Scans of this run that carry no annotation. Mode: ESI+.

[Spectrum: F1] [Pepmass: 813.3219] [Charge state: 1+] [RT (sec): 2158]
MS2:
111.089;4,
266.090;4,
296.102;8,
297.108;6,
539.202;100,
540.205;27,
541.199;8,
569.214;5,
570.220;27,
571.228;6,
813.323;52

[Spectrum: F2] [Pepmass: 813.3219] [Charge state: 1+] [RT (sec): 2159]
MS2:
266.093;23,
267.094;6,
295.093;9,
296.099;25,
297.102;12,
298.115;7,
511.210;4,
539.202;100,
539.409;4,
540.203;32,
541.207;7,
542.218;3,
569.207;15,
569.295;3,
570.218;20,
571.226;8,
813.325;7

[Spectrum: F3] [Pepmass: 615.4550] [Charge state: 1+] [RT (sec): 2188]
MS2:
81.042;4,
83.045;5,
95.084;4,
97.076;20,
105.068;4,
107.088;5,
111.090;27,
112.093;6,
121.105;5,
125.104;3,
128.104;4,
135.081;4,
143.088;4,
145.098;3,
147.114;8,
149.092;4,
152.064;6,
155.104;4,
157.102;4,
193.112;5,
217.077;4,
281.064;3,
287.102;3,
297.124;4,
319.223;100,
320.227;23,
337.120;4,
359.139;4

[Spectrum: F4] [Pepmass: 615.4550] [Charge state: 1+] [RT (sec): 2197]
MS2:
83.086;4,
97.075;10,
107.084;4,
111.089;11,
119.081;3,
121.098;3,
152.049;3,
163.072;3,
221.074;3,
319.221;100,
320.228;17

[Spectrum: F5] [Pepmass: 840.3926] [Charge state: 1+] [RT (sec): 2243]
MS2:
111.091;6,
119.081;3,
169.096;3,
171.076;4,
173.088;5,
187.110;4,
201.120;3,
211.107;3,
215.104;9,
225.088;27,
226.098;39,
227.103;7,
243.103;13,
245.126;6,
247.128;8,
249.090;3,
257.116;14,
258.125;100,
258.235;5,
259.128;18,
281.125;3,
309.109;3,
421.158;3,
636.275;3,
653.283;4,
713.308;5,
714.305;4,
773.329;4

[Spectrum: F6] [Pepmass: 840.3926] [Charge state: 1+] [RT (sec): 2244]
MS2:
111.096;3,
257.114;3,
258.124;36,
259.129;4,
713.301;6,
727.313;4,
731.311;4,
741.300;6,
745.332;10,
746.325;5,
759.312;7,
760.309;4,
773.326;100,
773.567;5,
774.103;4,
774.330;59,
774.554;5,
775.335;12,
787.349;4,
791.343;28,
792.338;19,
793.352;4,
805.351;6,
806.353;5,
806.399;3

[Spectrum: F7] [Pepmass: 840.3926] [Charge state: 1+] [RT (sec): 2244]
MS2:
111.088;4,
215.105;4,
225.090;9,
226.095;15,
243.099;10,
257.111;10,
258.124;100,
259.127;13,
275.120;4,
437.173;3,
695.311;5,
713.319;6,
714.310;3,
741.298;4,
742.298;3,
759.302;5,
773.326;34,
774.328;16,
774.415;5,
775.333;4,
805.355;3

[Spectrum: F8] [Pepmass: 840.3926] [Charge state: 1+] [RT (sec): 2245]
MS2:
59.061;6,
97.070;6,
107.082;4,
111.094;5,
121.100;3,
171.077;3,
189.094;6,
197.096;5,
215.101;7,
216.113;3,
217.123;4,
225.089;15,
226.096;49,
226.196;4,
227.111;8,
239.108;4,
243.098;13,
244.104;4,
247.134;7,
257.112;13,
258.123;100,
258.258;4,
259.127;17,
275.117;5,
329.151;4,
389.193;3,
635.279;4,
653.303;4

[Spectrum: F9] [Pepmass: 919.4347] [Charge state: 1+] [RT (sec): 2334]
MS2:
97.075;100,
98.078;7,
919.434;19

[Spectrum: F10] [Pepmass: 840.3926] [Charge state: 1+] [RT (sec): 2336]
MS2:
258.123;18,
741.301;3,
745.332;4,
755.316;3,
773.330;100,
774.334;50,
775.335;12,
791.339;23,
792.342;12,
805.353;5

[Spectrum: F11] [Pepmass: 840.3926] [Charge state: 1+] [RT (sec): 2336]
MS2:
215.106;4,
225.090;10,
226.097;11,
227.104;3,
243.101;4,
257.115;14,
258.124;100,
259.128;16,
713.307;6,
741.302;6,
755.317;4,
773.329;53,
774.332;28,
775.336;6,
805.353;4

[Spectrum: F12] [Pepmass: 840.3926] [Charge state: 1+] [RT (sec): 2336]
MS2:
187.111;3,
197.095;5,
215.105;9,
225.090;26,
226.098;37,
227.103;8,
243.101;8,
247.131;4,
257.116;15,
258.124;100,
259.127;16,
713.307;3,
773.328;6

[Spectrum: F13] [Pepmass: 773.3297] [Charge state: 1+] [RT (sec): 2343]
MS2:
97.073;4,
111.088;4,
125.105;3,
197.100;3,
198.101;4,
215.106;4,
225.086;11,
226.096;12,
257.118;11,
258.122;89,
258.239;4,
259.122;12,
531.217;3,
602.247;3,
713.317;5,
723.261;3,
741.313;4,
742.321;6,
755.311;6,
773.328;100

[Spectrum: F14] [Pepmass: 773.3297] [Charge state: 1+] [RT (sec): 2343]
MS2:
97.074;6,
111.090;5,
184.077;3,
197.089;4,
225.093;14,
226.098;26,
227.096;6,
243.096;4,
257.117;18,
258.124;100,
258.252;4,
259.127;12

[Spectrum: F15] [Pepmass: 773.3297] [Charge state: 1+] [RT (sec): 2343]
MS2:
97.076;4,
101.098;4,
119.081;4,
145.093;3,
146.082;5,
147.032;4,
147.107;4,
169.098;6,
171.096;4,
197.099;14,
198.102;9,
199.109;6,
211.069;4,
211.110;6,
213.123;6,
215.111;4,
221.102;5,
225.091;28,
226.096;100,
227.102;13,
229.119;4,
257.114;15,
258.124;94,
258.202;8,
259.127;12,
421.170;5,
499.190;4,
723.284;4

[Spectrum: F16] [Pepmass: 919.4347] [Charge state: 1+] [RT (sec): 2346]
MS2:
97.076;100,
98.076;5,
919.438;19

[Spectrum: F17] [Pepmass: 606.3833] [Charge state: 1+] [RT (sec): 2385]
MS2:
97.075;11,
111.090;31,
112.093;4,
125.104;3,
142.086;22,
154.085;52,
155.088;5,
172.099;6,
173.095;3,
396.311;19,
397.308;4,
408.310;13,
409.309;7,
413.259;3,
426.319;100,
426.485;3,
427.324;30,
444.332;3

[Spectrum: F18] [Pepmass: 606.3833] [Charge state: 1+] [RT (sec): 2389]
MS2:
69.071;4,
81.072;7,
82.064;6,
94.066;5,
97.075;9,
107.048;3,
108.082;5,
111.090;19,
124.075;9,
136.075;8,
137.057;4,
142.085;45,
143.089;4,
154.085;100,
154.194;3,
155.089;7,
172.096;13

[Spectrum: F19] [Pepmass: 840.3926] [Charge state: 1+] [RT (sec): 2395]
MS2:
111.092;15,
225.088;29,
467.190;17,
469.293;18,
481.206;16,
485.190;25,
485.239;11,
499.207;100,
500.209;45,
517.216;52,
517.292;12,
518.225;14,
531.231;50,
532.233;24,
695.295;11,
713.317;19,
714.308;14,
723.294;18,
741.287;17,
742.315;12,
755.322;16,
756.326;17,
773.321;46,
774.329;23,
791.328;13,
805.360;73,
806.353;41,
840.403;80

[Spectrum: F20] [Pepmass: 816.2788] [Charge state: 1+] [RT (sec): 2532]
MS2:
91.055;5,
97.077;2,
111.093;4,
125.103;2,
163.069;3,
265.129;2,
271.092;2,
291.065;12,
292.062;3,
295.223;2,
309.076;57,
309.277;2,
310.080;11,
381.114;5,
399.116;24,
400.113;5,
427.116;11,
428.124;6,
489.159;2,
517.170;3,
545.157;2,
546.171;2,
563.165;26,
563.356;2,
564.169;9,
565.186;4,
681.205;3,
816.276;100

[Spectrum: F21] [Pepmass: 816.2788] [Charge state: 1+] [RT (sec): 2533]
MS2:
59.061;2,
63.895;2,
91.056;2,
97.081;2,
111.089;9,
125.107;2,
291.063;18,
292.072;2,
309.073;63,
309.208;3,
309.266;2,
310.079;12,
381.104;4,
399.119;22,
399.216;3,
400.116;5,
427.113;11,
428.121;4,
517.182;2,
563.164;25,
564.170;11,
565.161;2,
764.392;2,
816.277;100

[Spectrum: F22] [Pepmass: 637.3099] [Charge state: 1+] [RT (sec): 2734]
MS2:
59.063;5,
97.076;20,
111.093;34,
125.106;9,
133.102;3,
139.116;5,
149.096;3,
175.150;3,
189.159;4,
245.133;3,
251.088;3,
295.222;4,
329.214;3,
335.111;3,
393.079;5,
406.215;3,
469.126;4,
525.173;20,
526.179;3,
539.394;5,
581.239;96,
581.439;5,
582.243;29,
582.524;3,
583.240;5,
621.375;4,
637.307;100

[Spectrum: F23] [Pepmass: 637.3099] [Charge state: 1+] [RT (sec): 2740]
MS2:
57.072;4,
59.063;5,
97.075;13,
111.092;18,
125.111;4,
337.021;4,
393.085;4,
525.175;13,
581.240;100,
581.430;4,
581.552;4,
582.241;30,
582.442;3,
583.251;6,
637.306;86

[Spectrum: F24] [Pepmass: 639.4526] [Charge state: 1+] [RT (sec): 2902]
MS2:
111.091;10,
331.222;100,
331.373;4,
332.226;18

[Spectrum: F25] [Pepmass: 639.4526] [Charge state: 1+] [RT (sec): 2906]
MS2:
59.060;5,
81.069;3,
83.085;4,
97.075;7,
97.102;4,
107.083;3,
109.102;4,
111.091;22,
121.097;4,
173.131;4,
331.222;100,
332.226;23

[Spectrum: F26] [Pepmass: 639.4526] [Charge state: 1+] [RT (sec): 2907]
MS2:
97.076;5,
111.091;13,
331.222;100,
331.372;4,
332.224;20,
333.226;3

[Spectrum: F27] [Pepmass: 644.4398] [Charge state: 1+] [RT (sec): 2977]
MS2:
89.060;4,
97.075;16,
111.090;17,
112.093;5,
125.106;5,
135.119;3,
209.113;3,
275.267;12,
276.282;3,
277.217;4,
333.237;18,
334.249;4,
401.340;13,
402.328;3,
411.351;9,
428.354;4,
429.334;53,
429.457;4,
430.342;13,
431.339;4,
447.344;100,
448.350;34,
449.348;8,
465.355;34,
466.359;9,
625.419;4,
627.449;4,
644.432;10

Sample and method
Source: Sarcandra hainanensis
Instrument: 6520B Q-TOF LC/MS
Material: plant extract
Study: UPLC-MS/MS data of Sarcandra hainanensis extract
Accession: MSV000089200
